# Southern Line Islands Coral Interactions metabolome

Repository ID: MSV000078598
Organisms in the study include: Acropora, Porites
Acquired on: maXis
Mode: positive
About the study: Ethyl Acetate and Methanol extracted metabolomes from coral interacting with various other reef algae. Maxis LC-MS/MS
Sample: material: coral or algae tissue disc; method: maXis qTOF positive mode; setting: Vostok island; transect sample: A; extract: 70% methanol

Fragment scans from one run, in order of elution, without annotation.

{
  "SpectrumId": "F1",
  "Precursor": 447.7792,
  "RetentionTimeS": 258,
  "mzs": [166.0820,177.1090,201.1624,320.8873,376.3985,422.7240,281.9359,412.8911,392.8936,174.9911,133.0854,189.1003,209.1384,319.0254,335.2378,406.8109,393.1817,417.3355],
  "intensities": [999,999,799,799,722,722,692,692,676,645,630,630,630,630,630,630,615,615]
}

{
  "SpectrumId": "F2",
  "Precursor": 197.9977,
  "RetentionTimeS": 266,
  "mzs": [158.9749,156.9662,174.9735,138.9545,120.9541,116.9769,100.9561,105.0708,134.9467,194.9137,122.9488,155.9953,95.0904,182.1021,133.9889,140.9505,106.0975,116.9289],
  "intensities": [999,822,804,716,637,504,477,469,389,371,362,362,354,354,336,336,327,327]
}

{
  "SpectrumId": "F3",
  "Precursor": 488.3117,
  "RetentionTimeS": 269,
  "mzs": [334.8050,261.1535,374.8087,374.8741,182.0992,305.1825,208.1348,322.8829,333.8976,400.3210,400.8508,455.7840,330.1657,427.8416,314.8473,351.8739,277.1350,355.0283],
  "intensities": [999,960,940,940,901,901,881,881,862,862,842,823,803,803,764,764,744,744]
}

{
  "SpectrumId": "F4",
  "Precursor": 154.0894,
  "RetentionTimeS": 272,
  "mzs": [116.9326,124.9700,88.9547,106.9642,67.9809,134.9604,142.9768,126.9868,100.9599],
  "intensities": [999,440,417,346,322,307,283,228,134]
}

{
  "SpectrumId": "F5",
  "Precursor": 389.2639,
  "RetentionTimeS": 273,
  "mzs": [249.1036,214.8705,387.1587,223.8729,371.2380,149.0178,305.3185,309.1805,332.8550,336.8759,335.2450,260.9512,313.2042,359.8754,302.3454,263.7203,285.1815,321.2724],
  "intensities": [999,912,912,792,758,740,723,723,723,706,689,654,654,654,637,603,603,603]
}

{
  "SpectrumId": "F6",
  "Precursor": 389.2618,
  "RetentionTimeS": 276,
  "mzs": [387.2328,280.8820,149.0243,271.0821,147.0756,213.0014,210.8429,305.9273,178.0930,205.1395,185.9930,235.0697,341.2113,279.1469,254.1002,315.0914,336.8905,277.1088],
  "intensities": [999,508,433,425,400,391,375,375,366,366,358,358,358,350,341,341,333,325]
}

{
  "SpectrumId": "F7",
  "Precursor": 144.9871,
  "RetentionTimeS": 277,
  "mzs": [104.0085,103.9516,124.9763,115.9666,130.0805,137.1148,98.9638,122.0170,102.0147,105.9539,116.9300,128.9592,121.9654,104.0349,130.9536,115.0746,133.9589,101.0500],
  "intensities": [999,716,391,338,338,310,304,304,290,283,263,250,216,209,162,155,108,67]
}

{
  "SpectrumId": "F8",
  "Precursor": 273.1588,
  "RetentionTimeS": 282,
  "mzs": [217.1168,226.1208,234.7340,225.1820,247.1619,188.1052,273.1608,147.1142,243.9122,149.0688,154.0673,167.1197,214.1649,225.9173,229.1326,216.9346,230.9438,112.9917],
  "intensities": [999,928,928,910,839,820,820,803,803,785,785,785,767,767,749,731,731,714]
}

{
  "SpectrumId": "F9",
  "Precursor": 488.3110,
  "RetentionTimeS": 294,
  "mzs": [470.2875,471.2831,413.2645,215.1709,351.8517,414.2811,134.0879,374.3966,133.0895,201.0126,347.4304,409.0374,486.2792,395.2599,194.8525,277.1584,358.8187,410.8347],
  "intensities": [999,922,609,369,347,333,319,319,312,312,298,298,298,291,283,276,276,262]
}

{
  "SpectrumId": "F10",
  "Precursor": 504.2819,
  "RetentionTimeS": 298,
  "mzs": [445.2367,398.8300,460.3089,436.8478,375.3338,408.9054,465.2284,214.1682,335.1288,445.8249,450.5440,450.8271,452.8579,475.2544,283.0147,373.9970,381.2177,280.2690],
  "intensities": [999,753,727,622,584,571,545,519,506,506,506,506,506,506,454,454,428,415]
}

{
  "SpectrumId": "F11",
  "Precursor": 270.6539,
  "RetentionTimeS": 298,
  "mzs": [217.1231,260.0809,211.1410,106.0320,214.1099,248.9303,118.0184,232.1102,206.0130,244.1365,123.0704,142.0008,222.1433,234.9571,192.1093,188.8925,198.0946,161.9376],
  "intensities": [999,907,815,784,784,784,753,753,738,738,722,722,722,722,676,645,645,630]
}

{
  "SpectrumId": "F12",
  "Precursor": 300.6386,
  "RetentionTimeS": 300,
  "mzs": [171.0616,198.9022,123.0903,298.1383,278.1074,140.1427,192.9876,246.0903,229.1119,245.8717,186.9009,189.1169,288.9925,195.0974,222.1107,253.1338,133.1036,225.0808],
  "intensities": [999,950,933,901,852,835,819,786,770,770,753,753,721,704,704,704,688,688]
}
